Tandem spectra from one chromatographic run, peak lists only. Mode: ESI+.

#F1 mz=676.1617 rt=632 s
m/e Abundance
87.0500 30
99.0857 41
108.0910 29
115.0798 35
117.0964 100
157.1079 29
157.1269 44
175.1382 70
186.1286 33
233.1782 38
361.2240 44
380.2491 33
389.2538 68
395.2553 38
409.2711 35
419.2621 51
424.2777 37
438.2904 38
447.2965 90
453.2954 43
467.3104 29
477.3029 55
482.3153 40
482.8178 28
496.3290 29
505.3347 69
511.3355 30
535.3474 53
563.3781 66
593.3890 51
621.4199 60
651.4300 56
673.1274 32
673.4603 30

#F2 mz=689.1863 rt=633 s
m/e Abundance
115.0810 37
117.0962 100
133.0908 34
157.1266 49
175.1379 76
186.1296 40
233.1793 43
313.2007 32
347.2083 33
371.2447 33
380.2481 37
388.2469 35
389.2528 70
405.2488 54
409.2696 51
417.2702 52
438.2933 42
446.2877 47
447.2958 89
463.2899 51
467.3106 45
475.3089 47
475.8117 31
504.3286 52
505.3367 74
521.3330 44
533.3500 37
562.3734 31
563.3779 66
579.3710 40
621.4222 68
637.4171 53
679.4636 69
686.7963 31
687.1282 43
687.4623 41

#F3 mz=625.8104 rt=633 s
m/e Abundance
99.0858 14
117.0966 52
157.1095 17
157.1264 18
175.1383 39
186.1291 17
233.1788 21
313.2022 33
331.2118 33
342.2222 14
351.2292 23
371.2431 27
380.2499 49
380.7521 15
389.2541 82
390.2561 18
409.2705 46
409.7714 23
429.2852 21
438.2917 53
438.7933 30
447.2950 100
448.3001 24
467.3133 44
467.8127 22
496.3338 39
496.8330 18
503.3221 14
505.3371 84
506.3407 23
525.3527 22
554.3752 12
563.3787 94
564.3833 23
621.4194 87
622.4232 30

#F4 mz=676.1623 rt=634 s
m/e Abundance
87.0504 38
99.0863 35
115.0813 30
117.0964 100
157.1268 43
175.1379 68
186.1294 32
233.1799 50
313.2018 33
361.2233 45
366.2333 32
380.2480 41
389.2535 67
395.2556 47
409.2705 42
419.2657 64
424.2752 43
424.7772 33
438.2900 41
447.2965 95
453.2975 43
467.3123 29
477.3044 54
482.3182 53
505.3373 74
511.3415 39
535.3480 49
540.3578 28
563.3784 69
593.3884 50
621.4237 76
651.4332 57

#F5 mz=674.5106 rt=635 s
m/e Abundance
87.0503 26
99.0869 34
115.0812 27
117.0960 98
157.1272 60
175.1381 67
186.1290 31
233.1789 43
361.2234 47
371.2420 29
380.2481 37
389.2539 71
395.2562 59
395.7564 27
409.2692 49
419.2623 56
424.2749 59
438.2922 46
447.2955 100
453.2982 53
453.8004 38
467.3135 44
477.3058 53
482.3192 42
482.8188 27
496.3343 27
505.3373 65
511.3407 49
511.8366 27
535.3477 44
540.3596 34
563.3782 75
593.3893 53
621.4219 74
651.4309 60

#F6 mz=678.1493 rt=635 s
m/e Abundance
115.0805 43
117.0969 92
157.1275 47
175.1373 63
186.1289 40
313.2018 41
361.2222 49
366.2325 44
371.2442 40
380.2503 58
389.2566 87
395.2554 71
409.2702 74
419.2654 69
424.2758 86
424.7794 43
438.2921 56
447.2949 100
453.2978 83
467.3116 57
477.3064 68
482.3184 82
482.8203 41
496.3321 44
505.3388 99
511.3382 72
535.3453 50
540.3622 62
563.3801 72
593.3894 67
621.4202 80
622.4252 40
651.4331 72

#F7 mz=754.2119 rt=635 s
m/e Abundance
87.0507 25
89.0654 21
99.0854 56
115.0808 35
117.0963 100
133.0911 44
151.0919 22
157.1303 36
175.1377 78
177.1170 29
233.1795 69
313.2040 29
389.2529 31
421.2455 21
438.2889 27
447.2990 45
461.2994 23
468.3042 23
483.3066 22
491.3224 25
505.3392 37
537.3289 26
563.3809 31
577.3779 20
595.3704 24
607.4026 25
621.4180 29
653.4115 33
665.4492 21
679.4633 36
711.4505 30
723.4900 27
737.5027 29
750.5042 46
750.8425 36
751.1786 27

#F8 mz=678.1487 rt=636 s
m/e Abundance
117.0966 86
157.1260 37
175.1373 53
186.1285 37
233.1781 36
331.2111 40
361.2224 50
366.2333 54
380.2508 53
389.2540 83
395.2565 66
409.2711 71
409.7714 35
419.2650 64
424.2761 84
424.7762 39
433.2808 36
438.2895 71
447.2967 100
453.2961 85
453.7974 47
467.3117 50
477.3062 71
482.3181 58
482.8198 36
496.3352 40
505.3378 84
511.3385 53
511.8388 36
535.3480 52
563.3783 76
593.3892 58
621.4219 77
651.4293 67

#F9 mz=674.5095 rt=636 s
m/e Abundance
87.0500 30
99.0855 31
115.0807 37
117.0958 93
157.1274 37
175.1373 51
186.1295 32
233.1787 42
313.2015 31
361.2242 35
366.2330 32
375.2379 27
380.2490 36
389.2548 63
395.2558 44
409.2700 47
419.2639 67
424.2762 61
431.2809 27
433.2799 29
438.2920 47
447.2943 100
453.2976 69
467.3111 44
477.3066 52
482.3179 57
496.3311 31
505.3369 76
511.3395 39
535.3453 50
540.3595 34
563.3784 81
593.3882 54
621.4194 62
651.4278 65
652.4298 27

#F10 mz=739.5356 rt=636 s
m/e Abundance
87.0512 42
99.0859 46
115.0809 47
117.0963 100
133.0902 35
157.1264 63
175.1376 93
233.1799 67
361.2227 34
380.2496 34
389.2539 42
419.2651 28
438.2920 28
439.2823 34
447.2968 41
461.2948 29
467.3134 28
482.3211 33
489.3204 27
504.3272 34
505.3377 46
535.3453 30
563.3833 56
579.3735 27
621.4230 31
651.4275 29
667.4274 32
679.4624 44
695.4537 33
709.4696 40
725.4666 39
735.8243 52
736.1612 73
736.4951 77
736.8341 44
737.5048 60

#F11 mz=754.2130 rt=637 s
m/e Abundance
87.0495 45
89.0642 29
99.0865 71
108.0917 28
115.0811 36
117.0963 85
133.0907 37
157.1257 54
175.1381 100
186.1290 33
233.1799 59
367.2261 28
389.2534 36
421.2408 34
425.2643 35
438.2870 34
447.2973 60
454.2863 44
467.3119 33
479.2842 28
483.3040 28
505.3339 49
512.3250 36
541.3529 38
563.3776 55
607.3989 28
621.4185 47
653.4060 30
665.4447 32
679.4623 55
680.4656 28
711.4579 42
737.5057 51
750.5068 49
750.8346 70
751.1699 28

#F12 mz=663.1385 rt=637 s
m/e Abundance
117.0962 83
157.1276 25
175.1369 67
186.1295 33
233.1782 32
313.2010 30
371.2436 34
373.2402 36
375.2389 38
380.2487 39
389.2542 60
402.2619 44
409.2697 50
409.7691 26
431.2830 55
431.7855 25
433.2796 60
438.2888 41
447.2934 100
448.2993 28
460.3038 46
460.8053 27
467.3098 43
489.3212 49
491.3212 46
496.3315 31
505.3366 75
518.3466 31
549.3615 47
563.3774 57
607.4019 44
621.4190 60

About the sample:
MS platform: impact
Run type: pooled QC
Method: LC-MS C18 positive ESI, maXis Impact
